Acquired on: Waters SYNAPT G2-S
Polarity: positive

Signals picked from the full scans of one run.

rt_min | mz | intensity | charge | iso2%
13.84 | 329.844 | 3.8e2 | - | -
13.84 | 216.933 | 3.7e2 | - | -
13.84 | 313.883 | 3.5e2 | - | -
13.84 | 252.902 | 2.9e2 | - | -
13.84 | 347.820 | 2.7e2 | - | -
13.84 | 122.969 | 2.7e2 | - | -
13.84 | 202.896 | 2.4e2 | - | -
13.84 | 233.879 | 2.4e2 | - | -
13.84 | 336.863 | 2.3e2 | - | -
13.84 | 256.883 | 2.1e2 | - | -
13.84 | 129.982 | 2.1e2 | - | -
13.84 | 261.856 | 2.0e2 | - | -
13.84 | 294.894 | 1.5e2 | - | -
13.92 | 276.885 | 5.2e2 | - | -
13.92 | 165.923 | 5.1e2 | - | -
13.92 | 168.926 | 4.9e2 | - | -
13.92 | 128.971 | 4.1e2 | - | -
13.92 | 339.831 | 3.6e2 | - | -
13.92 | 408.856 | 3.5e2 | - | -
13.92 | 162.938 | 2.8e2 | - | -
13.92 | 321.884 | 2.8e2 | - | -
13.92 | 361.819 | 2.7e2 | - | -
13.92 | 373.812 | 2.4e2 | - | -
13.92 | 293.853 | 2.1e2 | - | -
13.92 | 169.956 | 2.0e2 | - | -
13.92 | 177.128 | 1.7e2 | - | -
13.92 | 207.934 | 1.7e2 | - | -
13.92 | 292.861 | 1.6e2 | - | -
13.98 | 188.938 | 1.0e3 | - | -
13.98 | 192.930 | 7.8e2 | - | -
13.98 | 206.947 | 4.1e2 | - | -
13.98 | 169.915 | 4.0e2 | - | -
13.98 | 189.945 | 3.7e2 | - | -
13.98 | 196.409 | 3.7e2 | - | -
13.98 | 124.977 | 3.5e2 | - | -
13.98 | 210.408 | 3.3e2 | - | -
13.98 | 297.874 | 3.2e2 | - | -
13.98 | 250.839 | 2.9e2 | - | -
13.98 | 409.759 | 2.6e2 | - | -
13.98 | 174.877 | 2.4e2 | - | -
13.98 | 248.860 | 2.1e2 | - | -
13.98 | 171.942 | 1.9e2 | - | -
14.06 | 237.941 | 4.6e2 | - | -
14.06 | 192.923 | 3.3e2 | - | -
14.06 | 368.832 | 2.2e2 | - | -
14.06 | 157.897 | 2.2e2 | - | -
14.06 | 267.372 | 1.7e2 | - | -
14.11 | 246.894 | 8.1e2 | - | -
14.11 | 266.915 | 6.8e2 | - | -
14.11 | 308.866 | 3.2e2 | - | -
14.11 | 252.894 | 3.0e2 | - | -
14.11 | 394.849 | 2.0e2 | - | -
14.11 | 489.736 | 1.7e2 | - | -
14.19 | 445.807 | 4.0e2 | - | -
14.19 | 110.961 | 3.9e2 | - | -
14.19 | 143.970 | 3.1e2 | - | -
14.19 | 156.966 | 2.7e2 | - | -
14.19 | 284.925 | 2.7e2 | - | -
14.19 | 325.859 | 2.1e2 | - | -
14.19 | 461.739 | 1.7e2 | - | -
14.19 | 302.891 | 1.7e2 | - | -
14.19 | 334.821 | 1.5e2 | - | -
14.25 | 193.948 | 4.4e2 | - | -
14.25 | 160.966 | 2.5e2 | - | -
14.25 | 185.884 | 1.9e2 | - | -
14.31 | 237.932 | 8.1e2 | - | -
14.31 | 177.902 | 5.2e2 | - | -
14.31 | 369.832 | 2.9e2 | - | -
14.31 | 217.896 | 2.4e2 | - | -
14.38 | 192.933 | 4.3e2 | - | -
14.38 | 220.111 | 2.7e2 | - | -
14.38 | 270.893 | 2.5e2 | - | -
14.38 | 331.826 | 1.7e2 | - | -
14.44 | 271.914 | 2.2e2 | - | -
14.44 | 196.887 | 2.0e2 | - | -
14.44 | 453.788 | 2.0e2 | - | -
14.44 | 318.856 | 1.7e2 | - | -
14.44 | 125.972 | 1.2e2 | - | -
14.52 | 375.849 | 2.4e2 | - | -
14.58 | 269.874 | 2.0e2 | - | -
14.65 | 341.031 | 2.1e2 | - | -
14.71 | 329.849 | 3.2e2 | - | -
14.71 | 219.895 | 2.2e2 | - | -
14.77 | 258.885 | 3.5e2 | - | -
